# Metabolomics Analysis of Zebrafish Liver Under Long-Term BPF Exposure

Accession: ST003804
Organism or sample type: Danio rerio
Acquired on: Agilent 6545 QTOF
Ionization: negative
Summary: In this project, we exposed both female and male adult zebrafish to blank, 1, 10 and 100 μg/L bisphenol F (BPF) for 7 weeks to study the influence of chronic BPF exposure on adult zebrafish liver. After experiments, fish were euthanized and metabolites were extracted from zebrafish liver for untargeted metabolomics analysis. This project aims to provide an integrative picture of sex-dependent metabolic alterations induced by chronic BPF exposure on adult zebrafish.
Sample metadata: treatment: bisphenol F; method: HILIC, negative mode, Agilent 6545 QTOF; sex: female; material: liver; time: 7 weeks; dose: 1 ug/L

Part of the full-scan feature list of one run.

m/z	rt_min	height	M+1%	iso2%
289.0	7.86	1.0e3	-	-
665.2	7.89	4.5e3	29	7
169.0	7.96	1.1e4	-	-
119.0	7.98	1.4e3	-	-
362.1	7.98	1.3e3	-	-
91.0	7.99	1.5e3	-	-
185.0	8.01	1.4e3	-	-
506.0	8.03	4.1e3	10	-
149.0	8.03	4.9e2	-	-
554.1	8.03	4.8e2	-	-
91.0	8.04	1.4e3	-	-
119.0	8.09	1.4e3	-	-
259.0	8.11	3.2e3	-	-
139.0	8.11	1.9e3	-	-
357.0	8.12	9.5e2	-	-
270.9	8.14	9.4e2	-	-
194.9	8.14	7.1e2	-	-
173.0	8.17	8.9e2	-	-
174.9	8.17	5.7e2	-	-
97.0	8.19	8.8e3	-	-
351.1	8.19	3.4e3	17	-
89.0	8.21	1.6e3	-	-
84.0	8.22	6.3e3	-	-
167.0	8.22	2.0e3	-	-
744.1	8.22	7.2e2	-	-
250.0	8.24	1.7e3	-	-
194.9	8.24	8.8e2	-	-
371.5	8.26	8.6e2	-	-
116.9	8.26	5.0e2	-	-
91.0	8.39	1.4e3	-	-
173.0	8.39	1.1e3	-	-
255.2	8.41	9.8e2	-	-
101.0	8.44	4.0e3	-	-
145.0	8.46	7.7e2	-	-
182.9	8.49	9.3e2	-	-
91.0	8.52	1.4e3	-	-
117.0	8.56	3.8e4	1	6
161.0	8.56	1.2e4	-	-
73.0	8.56	1.1e4	-	-
198.9	8.56	5.2e3	-	-
154.9	8.56	3.6e3	-	-
236.9	8.56	2.3e3	-	-
162.9	8.56	8.7e2	-	-
200.9	8.56	7.9e2	-	-
75.0	8.56	7.6e2	-	-
336.8	8.56	7.3e2	-	-
156.9	8.56	6.1e2	-	-
298.9	8.57	8.2e2	-	-
238.9	8.57	6.1e2	-	-
260.9	8.57	4.7e2	-	-
220.9	8.64	1.4e3	-	-
611.1	8.64	4.9e2	-	-
138.9	8.66	3.0e3	-	-
182.9	8.66	2.8e3	-	-
145.0	8.69	2.8e3	-	-
204.9	8.69	1.3e3	-	-
85.0	8.69	5.5e2	-	-
101.0	8.71	1.7e4	-	-
123.0	8.71	3.6e3	-	-
167.0	8.71	2.3e3	-	-
188.9	8.71	9.8e2	-	-
91.0	8.84	1.5e3	-	-
579.0	8.92	1.8e3	18	-
194.9	8.95	6.7e2	-	-
133.0	8.99	6.0e2	-	-
145.1	9.00	2.9e3	-	-
173.1	9.07	2.8e3	-	-
320.1	9.29	2.5e3	-	-
302.1	9.30	8.1e2	-	-
104.0	9.34	2.0e3	-	-
97.0	10.08	4.8e2	-	-
174.0	10.21	5.2e2	-	-
95.0	10.30	1.0e4	-	-
232.9	10.38	6.7e2	-	-
96.0	10.38	6.5e2	-	-
154.9	10.41	7.8e2	-	-
173.0	10.76	4.0e3	-	-
77.0	11.16	6.5e2	-	-
293.2	11.56	4.7e2	-	-
191.0	13.86	9.8e2	-	-
175.0	13.88	3.7e3	-	-
156.9	13.93	6.6e2	-	-
97.0	13.94	7.4e2	-	-
95.0	15.98	8.1e3	6	-
173.0	16.00	4.5e3	10	-
337.9	16.00	2.3e3	-	-
91.0	16.00	1.9e3	-	-
249.0	16.02	3.5e4	-	-
560.9	16.02	1.2e3	-	-
119.0	16.07	3.7e4	-	-
967.0	16.08	1.1e3	-	-
119.0	17.07	1.3e4	-	-
119.0	17.50	1.3e4	-	-
119.0	17.69	1.3e4	-	-
119.0	18.14	1.2e4	-	-
119.0	18.29	1.2e4	-	-
119.0	18.74	1.2e4	-	-
119.0	18.82	1.2e4	-	-
119.0	19.00	1.1e4	-	-
119.0	19.14	1.2e4	-	-
119.0	19.72	1.2e4	-	-
119.0	20.05	1.2e4	-	-
119.0	20.22	1.1e4	-	-
119.0	20.49	1.1e4	-	-
119.0	20.92	1.2e4	-	-
119.0	21.22	1.2e4	-	-
119.0	21.79	1.2e4	-	-
119.0	21.92	1.2e4	-	-
119.0	22.09	1.2e4	-	-
119.0	22.21	1.2e4	-	-
119.0	22.32	1.2e4	-	-
119.0	22.46	1.2e4	-	-
119.0	22.57	1.1e4	-	-
119.0	22.66	1.1e4	-	-
119.0	22.81	1.2e4	-	-
119.0	22.89	1.1e4	-	-
119.0	23.06	1.2e4	-	-
119.0	23.22	1.1e4	-	-
119.0	23.31	1.1e4	-	-
119.0	23.41	1.2e4	-	-
